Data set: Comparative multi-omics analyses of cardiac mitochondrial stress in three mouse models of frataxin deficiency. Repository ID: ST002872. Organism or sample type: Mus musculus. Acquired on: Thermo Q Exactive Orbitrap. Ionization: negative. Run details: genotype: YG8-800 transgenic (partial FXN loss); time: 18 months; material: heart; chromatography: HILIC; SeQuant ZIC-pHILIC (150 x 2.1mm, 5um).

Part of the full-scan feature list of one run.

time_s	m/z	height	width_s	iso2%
23	155.002	4.8e5	13	-
35	155.002	4.9e5	13	-
43	155.002	4.6e5	12	-
56	109.004	7.6e6	97	-
58	155.002	4.6e5	15	-
70	155.002	4.5e5	8	-
79	155.002	4.4e5	34	-
112	434.266	6.2e5	12	4
112	374.245	5.5e5	11	-
116	311.169	3.3e5	11	-
117	155.002	4.3e5	14	-
117	297.153	3.9e5	10	6
121	283.264	6.7e5	21	2
126	426.965	1.7e6	6	-
126	274.980	8.7e5	9	-
126	146.987	5.3e5	7	-
127	168.989	5.8e7	7	-
127	212.979	3.1e7	7	-
127	239.129	3.3e5	9	-
129	236.096	8.8e5	7	5
129	128.035	7.0e5	70	-
129	155.002	4.2e5	12	-
133	199.170	3.8e5	11	-
139	230.997	1.4e7	8	4
139	255.010	9.4e5	8	4
139	151.040	5.5e5	9	-
143	162.982	9.3e5	6	-
143	171.139	5.2e5	10	-
143	118.992	4.0e5	6	-
151	157.123	1.4e6	10	-
156	109.004	7.4e6	179	-
156	136.999	6.1e5	283	-
156	155.002	3.7e5	13	-
159	228.070	3.1e5	8	-
165	239.032	3.2e6	8	1
165	214.988	6.2e5	8	30
165	149.001	5.6e5	8	-
166	155.002	3.3e5	9	-
169	143.108	1.0e6	13	-
170	144.992	3.1e5	7	-
172	328.249	4.4e5	7	-
173	242.176	1.4e6	5	-
173	129.092	4.6e5	5	-
173	159.103	3.6e5	5	-
174	155.002	3.5e5	5	-
174	188.039	3.2e5	7	-
188	89.024	6.0e5	70	-
188	155.002	3.1e5	19	-
189	112.986	2.4e7	8	-
189	172.991	7.5e5	7	21
201	149.994	1.1e7	317	-
201	128.035	6.8e5	39	-
201	155.002	3.2e5	8	-
204	119.947	3.0e5	115	-
205	116.907	2.2e6	15	-
205	118.904	2.2e6	15	34
205	160.897	1.2e6	15	97
205	164.891	3.8e5	15	-
218	155.002	3.1e5	35	-
224	98.949	1.7e6	10	-
224	100.946	6.8e5	10	-
247	131.071	3.0e5	20	-
254	155.002	3.1e5	28	-
269	114.936	1.4e6	9	46
269	123.902	5.5e5	11	-
280	111.020	1.1e6	15	-
281	183.066	3.1e5	9	-
281	155.002	3.0e5	11	-
288	146.966	5.1e5	110	-
290	155.002	3.0e5	7	-
296	233.103	6.6e5	19	-
311	109.004	6.3e6	13	-
312	155.002	3.1e5	11	-
316	109.004	6.1e6	34	-
317	155.002	3.0e5	8	-
319	121.029	8.1e5	20	-
322	326.111	5.8e6	17	2
322	302.066	2.8e6	17	32
322	266.089	1.3e6	17	1
322	329.085	1.2e6	17	-
325	117.056	3.0e5	14	-
326	134.047	3.1e6	22	-
340	155.002	3.0e5	33	-
348	112.052	2.1e6	13	-
352	109.004	5.8e6	147	-
360	144.067	5.8e5	12	-
363	155.002	3.1e5	13	-
368	243.062	3.1e6	13	1
368	279.039	1.3e6	14	32
368	306.058	1.2e6	12	3
368	303.083	6.0e5	13	2
368	133.992	5.8e5	10	5
373	195.087	4.0e5	10	-
373	155.002	3.1e5	9	-
374	212.002	4.5e5	14	4
376	287.161	1.5e6	12	1
377	137.036	4.1e5	13	-
386	135.031	1.9e6	12	-
387	96.970	3.3e5	15	-
398	155.002	3.8e5	19	-
